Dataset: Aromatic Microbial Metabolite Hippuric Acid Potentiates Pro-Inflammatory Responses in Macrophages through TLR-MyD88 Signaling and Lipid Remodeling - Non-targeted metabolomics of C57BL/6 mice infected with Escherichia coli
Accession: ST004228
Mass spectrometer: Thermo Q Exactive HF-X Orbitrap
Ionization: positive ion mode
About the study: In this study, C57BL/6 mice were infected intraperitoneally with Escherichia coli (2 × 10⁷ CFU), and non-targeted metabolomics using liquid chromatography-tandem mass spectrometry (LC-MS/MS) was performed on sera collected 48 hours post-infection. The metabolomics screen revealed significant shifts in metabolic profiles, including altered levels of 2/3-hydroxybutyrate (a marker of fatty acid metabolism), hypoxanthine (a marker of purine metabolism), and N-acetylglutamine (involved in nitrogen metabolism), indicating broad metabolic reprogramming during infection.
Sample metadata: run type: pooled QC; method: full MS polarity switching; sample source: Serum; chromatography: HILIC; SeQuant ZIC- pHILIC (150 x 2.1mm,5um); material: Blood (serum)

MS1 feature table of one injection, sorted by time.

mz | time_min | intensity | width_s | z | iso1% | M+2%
114.0586 | 4.27 | 7.4e5 | 9 | - | - | -
227.1255 | 4.29 | 4.6e6 | 12 | 1 | 7 | -
194.0486 | 4.29 | 9.5e5 | 31 | - | - | -
146.1179 | 4.29 | 6.9e5 | 27 | - | - | -
352.1983 | 4.29 | 3.6e5 | 18 | - | - | -
303.0715 | 4.29 | 3.2e5 | 18 | - | - | -
202.1806 | 4.30 | 4.6e6 | 13 | - | - | -
115.0635 | 4.30 | 3.6e6 | 18 | 1 | 3 | -
181.0533 | 4.30 | 1.6e6 | 22 | - | - | -
95.0607 | 4.30 | 1.2e6 | 24 | - | - | -
208.0993 | 4.30 | 5.9e5 | 15 | - | - | -
212.1032 | 4.30 | 4.3e5 | 19 | - | - | -
118.0501 | 4.32 | 2.5e6 | 24 | - | - | -
83.0494 | 4.32 | 1.0e6 | 6 | - | - | -
210.1149 | 4.34 | 3.1e6 | 12 | 1 | 6 | -
345.0874 | 4.34 | 5.6e5 | 31 | - | - | -
212.0908 | 4.34 | 4.6e5 | 15 | - | - | -
276.1810 | 4.34 | 3.7e5 | 31 | - | - | -
358.1146 | 4.34 | 3.4e5 | 10 | - | - | -
194.0850 | 4.36 | 6.2e6 | 24 | - | - | -
126.0665 | 4.36 | 1.8e6 | 20 | - | - | -
209.1184 | 4.36 | 8.0e5 | 12 | - | - | -
228.2327 | 4.36 | 3.2e5 | 22 | - | - | -
118.0865 | 4.38 | 3.6e6 | 10 | - | - | -
193.0884 | 4.38 | 5.4e5 | 13 | - | - | -
354.1743 | 4.38 | 3.4e5 | 12 | - | - | -
136.0485 | 4.38 | 2.7e5 | 20 | - | - | -
141.1138 | 4.40 | 5.5e6 | 56 | - | - | -
59.0607 | 4.40 | 1.6e6 | 39 | - | - | -
101.0408 | 4.40 | 7.3e5 | 15 | - | - | -
114.0706 | 4.40 | 6.4e5 | 17 | - | - | -
191.0779 | 4.40 | 6.2e5 | 15 | - | - | -
242.1139 | 4.40 | 5.9e5 | 20 | - | - | -
114.0771 | 4.40 | 5.9e5 | 7 | - | - | -
76.0395 | 4.40 | 5.7e5 | 22 | - | - | -
114.0701 | 4.40 | 5.6e5 | 20 | - | - | -
127.0564 | 4.40 | 4.5e5 | 17 | - | - | -
145.0670 | 4.42 | 2.8e5 | 17 | - | - | -
236.1181 | 4.44 | 1.3e6 | 15 | - | - | -
340.1778 | 4.44 | 7.7e5 | 15 | - | - | -
380.1775 | 4.44 | 3.2e5 | 15 | - | - | -
253.1446 | 4.45 | 2.0e6 | 15 | 1 | 10 | 42
115.0868 | 4.45 | 1.3e6 | 20 | - | - | -
194.1181 | 4.45 | 8.1e5 | 116 | - | - | -
219.1039 | 4.45 | 7.6e5 | 15 | - | - | -
398.2005 | 4.45 | 6.0e5 | 13 | - | - | -
394.1996 | 4.45 | 5.9e5 | 11 | - | - | -
137.0271 | 4.45 | 5.5e5 | 25 | - | - | -
381.1739 | 4.45 | 5.0e5 | 16 | - | - | -
258.1000 | 4.45 | 3.5e5 | 12 | - | - | -
261.1213 | 4.45 | 2.9e5 | 22 | - | - | -
397.2042 | 4.45 | 2.9e5 | 16 | - | - | -
137.0774 | 4.45 | 2.7e5 | 15 | - | - | -
237.1144 | 4.47 | 5.6e6 | 16 | 1 | 8 | -
259.0963 | 4.47 | 1.4e6 | 16 | - | - | -
201.0933 | 4.47 | 7.3e5 | 13 | - | - | -
402.1410 | 4.49 | 3.8e5 | 21 | - | - | -
115.0565 | 4.49 | 2.7e5 | 17 | - | - | -
138.0553 | 4.51 | 1.7e6 | 33 | 1 | 8 | -
83.0493 | 4.53 | 6.3e6 | 16 | - | - | -
71.0494 | 4.53 | 2.9e6 | 8 | - | - | -
80.0497 | 4.53 | 6.3e5 | 20 | - | - | -
528.2634 | 4.53 | 3.8e5 | 18 | - | - | -
271.0928 | 4.53 | 2.8e5 | 20 | - | - | -
114.0916 | 4.55 | 6.2e6 | 28 | - | - | -
298.1672 | 4.55 | 5.9e6 | 16 | 1 | 11 | -
280.1443 | 4.55 | 4.3e6 | 16 | - | - | -
118.0865 | 4.55 | 3.4e6 | 9 | - | - | -
297.1708 | 4.55 | 1.4e6 | 16 | 1 | 10 | 49
130.0866 | 4.55 | 7.8e5 | 4 | - | - | -
105.0743 | 4.55 | 7.6e5 | 104 | - | - | -
186.0936 | 4.55 | 7.2e5 | 19 | 1 | 19 | 28
262.1337 | 4.55 | 5.7e5 | 16 | - | - | -
112.0760 | 4.55 | 4.4e5 | 18 | - | - | -
319.0965 | 4.55 | 2.7e5 | 16 | - | - | -
303.1225 | 4.57 | 4.3e6 | 13 | 1 | 9 | -
384.2039 | 4.57 | 3.0e6 | 19 | 1 | 15 | -
158.1179 | 4.57 | 2.8e6 | 22 | 1 | 9 | -
425.2000 | 4.57 | 1.2e6 | 16 | - | - | -
424.2037 | 4.57 | 7.0e5 | 15 | - | - | -
245.1196 | 4.57 | 5.8e5 | 16 | - | - | -
447.1820 | 4.57 | 5.4e5 | 13 | - | - | -
215.1090 | 4.57 | 3.6e5 | 17 | - | - | -
295.1563 | 4.57 | 2.6e5 | 24 | - | - | -
263.1301 | 4.59 | 2.3e6 | 15 | 1 | 10 | -
130.0502 | 4.59 | 2.1e6 | 6 | - | - | -
302.1261 | 4.59 | 9.7e5 | 16 | - | - | -
383.2075 | 4.59 | 7.9e5 | 18 | - | - | -
84.0527 | 4.59 | 4.2e5 | 15 | - | - | -
446.1858 | 4.59 | 2.7e5 | 13 | - | - | -
159.0632 | 4.60 | 1.7e6 | 17 | - | - | -
160.0972 | 4.60 | 1.5e6 | 16 | - | - | -
252.1253 | 4.60 | 1.4e6 | 19 | 1 | 11 | -
130.0865 | 4.60 | 9.6e5 | 6 | - | - | -
139.0854 | 4.60 | 5.1e5 | 15 | - | - | -
82.0653 | 4.60 | 4.2e5 | 18 | - | - | -
442.2266 | 4.60 | 3.6e5 | 13 | - | - | -
266.1411 | 4.60 | 2.8e5 | 27 | - | - | -
71.0493 | 4.62 | 3.0e6 | 7 | - | - | -
251.1288 | 4.62 | 4.5e5 | 21 | - | - | -
257.0851 | 4.62 | 3.5e5 | 22 | - | - | -
195.1231 | 4.64 | 6.2e6 | 9 | - | - | -
166.0727 | 4.64 | 5.7e6 | 15 | 1 | 6 | -
239.1064 | 4.64 | 2.0e6 | 29 | - | - | -
258.0815 | 4.64 | 1.2e6 | 22 | - | - | -
281.1477 | 4.64 | 4.7e5 | 15 | - | - | -
161.0924 | 4.64 | 3.7e5 | 19 | - | - | -
111.0669 | 4.64 | 3.5e5 | 95 | - | - | -
266.1237 | 4.64 | 3.5e5 | 9 | - | - | -
118.0865 | 4.66 | 3.6e6 | 4 | - | - | -
130.0502 | 4.70 | 5.7e6 | 8 | 1 | 5 | -
88.0759 | 4.70 | 3.7e6 | 92 | - | - | -
197.1136 | 4.70 | 3.3e6 | 7 | 1 | 5 | -
312.1828 | 4.70 | 5.2e5 | 27 | - | - | -
173.0673 | 4.70 | 4.2e5 | 24 | - | - | -
84.0446 | 4.70 | 4.1e5 | 12 | - | - | -
205.0994 | 4.70 | 3.2e5 | 7 | - | - | -
85.1324 | 4.72 | 1.2e6 | 4 | - | - | -
113.0348 | 4.72 | 6.3e5 | 20 | - | - | -
135.1019 | 4.74 | 6.5e6 | 18 | - | - | -
168.1234 | 4.74 | 5.8e6 | 18 | - | - | -
190.0826 | 4.74 | 9.3e5 | 11 | - | - | -
342.2027 | 4.74 | 3.1e5 | 15 | - | - | -
229.1551 | 4.77 | 5.2e6 | 37 | 1 | 11 | -
194.1179 | 4.77 | 5.4e5 | 8 | - | - | -
105.1106 | 4.77 | 2.8e5 | 10 | - | - | -
76.0759 | 4.81 | 3.0e6 | 6 | - | - | -
62.0433 | 4.85 | 3.8e6 | 4 | - | - | -
62.0369 | 4.85 | 2.3e6 | 9 | - | - | -
62.0432 | 4.89 | 4.6e6 | 7 | - | - | -
137.0461 | 4.89 | 3.6e6 | 4 | - | - | -
122.0693 | 4.90 | 2.5e6 | 22 | - | - | -
325.1544 | 4.90 | 4.6e5 | 20 | - | - | -
339.1416 | 4.92 | 3.8e5 | 18 | - | - | -
149.0237 | 4.94 | 4.4e6 | 18 | - | - | -
78.0664 | 4.94 | 7.0e5 | 18 | - | - | -
121.0633 | 4.94 | 4.1e5 | 8 | - | - | -
121.0780 | 4.94 | 3.8e5 | 9 | - | - | -
122.0756 | 4.96 | 3.8e6 | 21 | - | - | -
123.0765 | 4.96 | 7.1e5 | 20 | - | - | -
121.0696 | 4.98 | 1.4e6 | 11 | - | - | -
217.1051 | 4.98 | 1.3e6 | 11 | - | - | -
121.0615 | 4.98 | 6.0e5 | 8 | - | - | -
121.0766 | 4.98 | 4.2e5 | 13 | - | - | -
62.0369 | 5.00 | 2.8e6 | 9 | - | - | -
62.0432 | 5.02 | 4.5e6 | 6 | - | - | -
226.0826 | 5.02 | 2.2e6 | 22 | 1 | 13 | -
121.0829 | 5.05 | 4.9e5 | 12 | - | - | -
144.1023 | 5.07 | 4.1e6 | 8 | - | - | -
159.0281 | 5.07 | 5.4e5 | 21 | - | - | -
88.0760 | 5.09 | 2.8e6 | 12 | - | - | -
121.0751 | 5.09 | 1.1e6 | 19 | - | - | -
61.0363 | 5.09 | 1.0e6 | 7 | - | - | -
250.1051 | 5.09 | 7.8e5 | 17 | - | - | -
423.1834 | 5.09 | 5.8e5 | 54 | - | - | -
198.0878 | 5.11 | 5.6e6 | 12 | - | - | -
173.0789 | 5.11 | 7.1e5 | 26 | - | - | -
129.1048 | 5.11 | 6.7e5 | 6 | - | - | -
86.1357 | 5.13 | 1.0e6 | 9 | - | - | -
240.1095 | 5.17 | 1.1e6 | 17 | - | - | -
135.1019 | 5.19 | 5.8e6 | 6 | - | - | -
141.1138 | 5.19 | 4.9e6 | 8 | - | - | -
61.0440 | 5.20 | 8.6e5 | 8 | - | - | -
149.0237 | 5.22 | 5.1e6 | 9 | - | - | -
300.2021 | 5.22 | 6.0e5 | 96 | 1 | 23 | -
312.1523 | 5.22 | 3.1e5 | 14 | - | - | -
104.1072 | 5.24 | 4.8e6 | 14 | - | - | -
88.0759 | 5.26 | 5.2e6 | 15 | - | - | -
194.0850 | 5.26 | 3.5e6 | 12 | - | - | -
302.1251 | 5.26 | 1.9e6 | 15 | 1 | 18 | -
149.1176 | 5.26 | 1.5e6 | 57 | - | - | -
91.0545 | 5.26 | 1.2e6 | 15 | - | - | -
166.0821 | 5.26 | 7.2e5 | 11 | - | - | -
85.1370 | 5.26 | 3.0e5 | 25 | - | - | -
114.0916 | 5.28 | 5.6e6 | 18 | - | - | -
121.0749 | 5.28 | 4.4e5 | 28 | - | - | -
133.0862 | 5.30 | 5.7e5 | 99 | - | - | -
130.0502 | 5.32 | 4.5e6 | 10 | - | - | -
166.0767 | 5.32 | 2.8e5 | 14 | - | - | -
149.0237 | 5.34 | 6.0e6 | 7 | - | - | -
137.0811 | 5.34 | 1.2e6 | 27 | - | - | -
405.2219 | 5.34 | 2.9e5 | 21 | - | - | -
166.0908 | 5.35 | 2.2e6 | 15 | - | - | -
107.0494 | 5.35 | 2.0e6 | 8 | 1 | 10 | -
84.1262 | 5.35 | 8.9e5 | 26 | - | - | -
298.1149 | 5.35 | 7.6e5 | 16 | - | - | -
166.0731 | 5.35 | 7.3e5 | 12 | - | - | -
111.0555 | 5.35 | 3.7e5 | 25 | - | - | -
140.0796 | 5.35 | 3.5e5 | 19 | - | - | -
212.1013 | 5.35 | 3.5e5 | 23 | - | - | -
86.1294 | 5.35 | 3.3e5 | 26 | - | - | -
59.0733 | 5.35 | 3.2e5 | 21 | - | - | -
154.1077 | 5.35 | 3.2e5 | 10 | - | - | -
121.0772 | 5.35 | 2.9e5 | 9 | - | - | -
88.0760 | 5.37 | 4.4e6 | 10 | - | - | -
85.1332 | 5.37 | 1.5e6 | 17 | - | - | -
160.2009 | 5.37 | 1.1e6 | 17 | - | - | -
85.1342 | 5.37 | 9.2e5 | 10 | - | - | -
152.1002 | 5.37 | 7.2e5 | 56 | - | - | -
58.0655 | 5.37 | 6.3e5 | 20 | - | - | -
